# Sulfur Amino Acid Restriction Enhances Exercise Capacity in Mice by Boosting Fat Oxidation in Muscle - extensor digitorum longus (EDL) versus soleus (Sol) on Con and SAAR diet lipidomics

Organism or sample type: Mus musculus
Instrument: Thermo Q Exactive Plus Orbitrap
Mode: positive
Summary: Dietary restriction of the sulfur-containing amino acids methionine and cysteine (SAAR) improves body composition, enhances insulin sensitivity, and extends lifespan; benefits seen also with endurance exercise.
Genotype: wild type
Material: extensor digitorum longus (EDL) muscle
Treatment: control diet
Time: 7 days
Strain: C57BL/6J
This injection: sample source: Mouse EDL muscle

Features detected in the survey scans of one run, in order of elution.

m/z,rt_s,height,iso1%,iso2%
312.362,495,1.5e6,27,-
554.288,495,1.1e6,28,-
265.252,495,9.6e5,22,-
351.289,495,8.3e5,25,-
349.295,495,5.8e5,-,-
426.075,495,3.4e5,-,-
463.303,495,3.2e5,-,-
269.190,496,1.8e6,26,-
458.347,496,1.6e6,24,-
297.185,496,1.4e6,21,-
291.268,496,1.0e6,22,-
384.347,496,6.1e5,-,-
324.289,496,4.5e5,-,-
355.188,496,4.5e5,-,-
430.295,496,4.0e5,-,-
547.359,496,3.4e5,-,-
730.567,498,1.9e6,41,11
380.258,498,1.5e6,32,-
330.214,498,1.1e6,-,-
504.353,498,9.6e5,-,-
370.214,498,8.4e5,-,-
702.536,498,6.3e5,34,-
466.425,498,5.3e5,-,-
900.524,498,3.8e5,-,-
542.442,498,3.0e5,-,-
372.211,498,2.8e5,-,-
441.188,499,1.0e6,-,-
462.306,499,8.5e5,-,-
269.138,499,8.1e5,-,-
658.510,499,8.0e5,36,-
420.259,499,6.8e5,-,-
492.317,499,4.2e5,-,-
724.499,499,4.2e5,-,-
517.371,499,2.7e5,-,-
365.341,499,2.6e5,-,-
297.160,501,2.0e6,19,-
399.358,501,1.3e6,25,-
594.376,501,8.7e5,34,-
528.309,501,4.1e5,-,-
419.277,501,3.8e5,-,-
397.295,501,3.6e5,-,-
424.379,501,2.8e5,-,-
355.331,501,2.6e5,-,-
876.487,501,2.6e5,-,-
991.673,502,2.1e6,49,14
267.174,502,2.0e6,22,-
500.373,502,9.7e5,33,-
534.296,502,5.3e5,-,-
571.237,502,5.1e5,-,-
334.295,502,4.8e5,-,-
496.692,502,4.1e5,-,-
495.986,502,3.8e5,-,-
473.345,502,3.7e5,-,-
478.426,502,3.2e5,-,-
323.257,502,3.2e5,-,-
297.242,503,1.3e6,23,-
414.321,503,8.8e5,-,-
538.314,503,5.4e5,-,-
314.269,503,5.2e5,-,-
476.373,505,2.3e6,28,-
333.276,505,1.9e6,-,-
285.185,505,1.5e6,18,-
546.355,505,1.1e6,-,-
475.297,505,9.8e5,33,-
275.273,505,5.4e5,-,-
452.409,505,5.2e5,-,-
615.487,505,4.6e5,-,-
356.352,505,4.5e5,-,-
799.558,505,4.1e5,72,-
409.367,505,3.1e5,-,-
315.231,505,3.0e5,-,-
323.258,505,2.6e5,-,-
267.211,506,2.5e6,22,-
788.609,506,9.4e5,44,-
430.389,506,9.4e5,-,-
410.399,506,8.0e5,40,-
386.305,506,6.7e5,-,-
293.284,506,6.6e5,-,-
622.371,506,5.3e5,-,-
490.317,506,4.4e5,-,-
777.544,506,2.8e5,92,-
270.315,506,2.6e5,-,-
369.384,508,1.4e6,23,-
606.377,508,6.6e5,36,-
632.392,508,5.1e5,-,-
400.378,508,5.1e5,-,-
449.362,508,3.2e5,-,-
402.321,508,2.9e5,-,-
622.408,509,6.1e5,33,-
620.392,509,4.4e5,-,-
476.275,509,3.6e5,-,-
308.198,509,2.7e5,-,-
445.306,509,2.6e5,-,-
276.232,509,2.5e5,-,-
426.394,510,1.0e6,27,-
646.408,510,7.7e5,41,-
370.295,510,5.3e5,-,-
624.387,510,5.3e5,37,-
407.337,510,4.8e5,-,-
429.319,510,4.5e5,-,-
